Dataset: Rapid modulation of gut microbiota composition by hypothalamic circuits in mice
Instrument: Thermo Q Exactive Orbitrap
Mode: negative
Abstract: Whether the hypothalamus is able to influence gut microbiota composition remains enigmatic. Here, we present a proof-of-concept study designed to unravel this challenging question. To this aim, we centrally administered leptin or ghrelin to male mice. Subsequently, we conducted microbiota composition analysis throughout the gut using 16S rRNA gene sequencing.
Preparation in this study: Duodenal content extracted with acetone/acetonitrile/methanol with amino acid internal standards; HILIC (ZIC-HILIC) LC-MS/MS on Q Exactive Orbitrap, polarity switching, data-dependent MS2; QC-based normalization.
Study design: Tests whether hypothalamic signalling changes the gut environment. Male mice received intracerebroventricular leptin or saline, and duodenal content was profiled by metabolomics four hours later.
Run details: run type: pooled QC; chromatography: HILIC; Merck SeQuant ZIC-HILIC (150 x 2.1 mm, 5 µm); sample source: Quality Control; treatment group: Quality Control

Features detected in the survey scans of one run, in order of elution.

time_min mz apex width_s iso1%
12.43 232.9250 9.9e4 29 -
12.43 286.9507 9.2e4 48 -
12.43 126.9063 7.1e4 58 -
12.43 201.0023 6.3e4 39 -
12.43 262.9895 5.4e4 45 -
12.43 333.9383 4.8e4 22 -
12.43 211.9140 4.8e4 29 -
12.43 84.9437 4.2e4 39 -
12.43 121.9453 3.8e4 29 -
12.43 115.0413 3.7e4 52 -
12.43 310.9019 3.5e4 16 -
12.43 147.9641 3.4e4 32 -
12.43 264.9342 2.7e4 22 -
12.48 175.0733 4.2e5 19 -
12.48 313.9306 1.3e5 26 -
12.48 286.9119 5.2e4 45 -
12.48 326.9034 4.9e4 36 -
12.48 159.0675 4.6e4 39 -
12.48 173.9584 4.0e4 68 -
12.54 549.1659 3.1e5 13 -
12.54 300.0490 1.8e5 16 -
12.54 237.9504 9.5e4 26 -
12.54 331.1262 4.6e4 16 -
12.54 194.9893 3.5e4 42 -
12.54 209.9346 3.3e4 26 -
12.59 242.0762 4.6e5 10 -
12.59 237.0843 4.5e5 10 -
12.59 236.9535 1.1e5 26 -
12.59 210.9322 8.4e4 29 -
12.59 194.9246 3.4e4 19 -
12.59 162.8951 2.2e4 19 -
12.64 91.0272 3.9e5 39 -
12.64 229.0049 9.3e4 84 -
12.64 168.9821 3.8e4 68 -
12.64 153.0316 3.6e4 187 -
12.64 224.0415 3.4e4 71 -
12.64 115.0160 3.0e4 29 -
12.64 73.0296 2.8e4 48 -
12.64 514.2837 2.7e4 16 -
12.70 90.9806 3.5e5 19 -
12.70 203.0680 9.9e4 13 -
12.70 418.0110 7.4e4 13 -
12.70 91.9906 6.0e4 32 -
12.70 272.0070 5.4e4 13 -
12.70 82.9465 4.7e4 26 -
12.70 244.9855 2.9e4 19 -
12.75 350.0236 2.3e5 13 -
12.75 246.1095 2.1e5 13 -
12.75 299.0261 1.8e5 13 -
12.75 451.2672 9.0e4 10 -
12.75 78.9585 9.0e4 26 -
12.75 90.9856 7.8e4 61 -
12.86 549.1661 4.7e5 13 -
12.86 179.0571 2.7e5 16 -
12.86 274.1041 1.7e5 13 -
12.86 617.1565 9.4e4 29 -
12.86 119.0555 3.7e4 13 -
12.86 174.0418 3.6e4 42 -
12.86 295.2279 3.1e4 26 -
12.86 158.9921 3.0e4 39 -
12.86 390.8707 2.7e4 16 -
12.91 267.9525 6.3e4 13 -
12.91 183.0051 4.2e4 229 -
12.91 210.9697 3.6e4 52 -
12.97 205.0834 4.9e5 19 -
12.97 115.0049 3.8e5 74 -
12.97 175.0257 2.4e5 35 -
12.97 187.9425 1.5e5 55 -
12.97 116.9299 1.3e5 48 -
12.97 133.0101 1.2e5 39 -
12.97 399.2750 8.3e4 16 -
12.97 188.9825 7.2e4 29 -
12.97 249.9422 5.0e4 45 -
12.97 116.9085 3.3e4 42 -
12.97 82.9465 3.2e4 32 -
12.97 280.0284 3.1e4 48 -
13.02 194.9471 1.3e5 29 -
13.02 107.9951 6.5e4 74 -
13.02 201.1251 5.6e4 26 -
13.02 189.0525 4.4e4 13 -
13.02 259.0220 2.7e4 19 -
13.02 194.9063 2.6e4 29 -
13.07 135.0326 5.2e5 535 -
13.07 142.9762 2.9e5 39 -
13.07 131.0474 2.3e5 19 -
13.07 232.9445 1.8e5 32 -
13.07 181.9481 1.8e5 32 -
13.07 216.9290 1.2e5 29 -
13.07 133.0208 1.1e5 61 -
13.07 284.9157 9.9e4 19 -
13.07 233.0783 9.6e4 26 -
13.07 154.9294 9.3e4 26 -
13.07 103.0048 5.0e4 52 -
13.07 314.9050 4.5e4 16 -
13.07 352.9033 4.2e4 19 -
13.07 217.0080 3.9e4 26 -
13.07 238.0206 3.2e4 26 -
13.07 173.0939 3.0e4 74 -
13.13 134.8664 3.4e5 42 -
13.13 83.0256 1.7e5 100 -
13.13 159.9663 1.3e5 29 -
13.13 229.9374 9.8e4 45 -
13.13 254.9264 7.5e4 26 -
13.13 194.1041 5.7e4 129 -
13.13 249.9224 4.4e4 26 -
13.13 222.9158 3.7e4 26 -
13.13 322.9141 3.6e4 16 -
13.13 132.9745 2.6e4 32 -
13.13 145.0154 2.3e4 26 -
13.13 306.9802 2.1e4 36 -
13.18 133.0197 7.1e4 55 -
13.18 138.8614 4.1e4 32 -
13.18 124.9851 4.0e4 26 -
13.18 221.9032 3.9e4 26 -
13.18 268.0784 2.9e4 16 -
13.24 90.9804 3.1e5 16 -
13.24 208.9351 2.5e5 36 -
13.24 157.9772 1.9e5 16 -
13.24 119.9482 1.3e5 35 -
13.24 159.9730 1.2e5 61 -
13.24 102.9577 1.1e5 29 -
13.24 90.9924 9.9e4 26 -
13.24 130.9585 9.8e4 42 -
13.24 96.9610 7.0e4 26 -
13.24 189.8588 6.5e4 16 -
13.24 88.9886 5.2e4 26 -
13.24 214.8805 4.2e4 19 -
13.24 180.9318 3.7e4 23 -
13.24 62.9853 2.8e4 26 -
13.24 178.9739 2.4e4 23 -
13.24 156.9263 2.2e4 23 -
13.29 91.0272 3.8e5 13 -
13.29 248.9220 3.2e5 35 -
13.29 217.9922 2.1e5 39 -
13.29 136.8644 2.1e5 45 -
13.29 235.9264 1.1e5 19 -
13.29 96.0099 8.2e4 222 -
13.29 121.9452 7.4e4 29 -
13.29 63.9926 7.3e4 39 -
13.29 258.9155 6.5e4 74 -
13.29 254.0153 6.1e4 64 -
13.29 126.0210 5.9e4 84 -
13.29 300.9320 5.6e4 26 -
13.29 148.9712 5.5e4 29 -
13.29 201.0023 5.0e4 29 -
13.29 196.8950 4.0e4 23 -
13.29 240.9112 3.8e4 16 -
13.29 317.1101 3.7e4 16 -
13.29 137.0288 3.3e4 48 -
13.34 68.9958 3.7e5 36 -
13.34 126.0321 1.5e5 119 -
13.34 182.9977 1.2e5 126 -
13.34 134.0505 7.5e4 68 -
13.34 98.0253 4.7e4 29 -
13.34 139.0049 4.5e4 129 -
13.34 289.0676 2.2e4 29 -
13.40 91.0278 3.3e5 16 -
13.40 135.0197 1.5e5 65 -
13.40 133.0103 1.1e5 26 -
13.40 165.0416 1.1e5 129 -
13.40 121.0055 4.2e4 126 -
13.40 173.0101 3.7e4 74 -
13.40 183.0559 3.0e4 68 -
13.45 370.0887 4.6e5 19 8
13.45 273.0200 4.4e5 16 -
13.45 319.0911 3.5e5 19 -
13.45 333.0591 2.4e5 19 -
13.45 354.0724 1.8e5 19 -
13.45 259.0043 8.7e4 16 -
13.45 452.3017 6.2e4 29 -
13.45 294.0693 3.5e4 13 -
13.51 90.9813 4.6e5 81 -
13.51 317.0102 2.7e5 13 -
13.51 386.0333 2.3e5 16 -
13.51 296.9814 1.9e5 32 -
13.51 137.1057 4.2e4 71 -
13.51 191.0205 2.7e4 35 -
13.56 91.0283 2.5e5 13 -
13.56 241.0121 1.8e5 10 -
13.56 91.0127 1.5e5 39 -
13.56 438.0756 8.9e4 19 -
13.61 161.0578 4.3e5 13 -
13.61 90.9939 1.8e5 16 -
13.61 90.9114 3.4e4 32 -
13.61 327.2331 3.0e4 26 -
13.67 248.9220 2.7e5 58 -
13.67 218.9639 2.7e5 64 -
13.67 175.0257 2.1e5 67 -
13.67 273.1201 1.9e5 10 -
13.67 232.9317 1.7e5 29 17
13.67 182.9977 1.2e5 55 -
13.67 262.1043 7.5e4 22 -
13.67 88.0412 6.0e4 58 -
13.67 233.9303 5.2e4 87 -
13.67 138.9859 4.9e4 13 -
13.67 108.0135 4.7e4 29 -
13.67 140.0366 3.9e4 109 -
13.67 181.0377 3.5e4 67 -
13.72 606.0739 3.7e5 16 18
13.72 148.0449 1.3e5 64 -
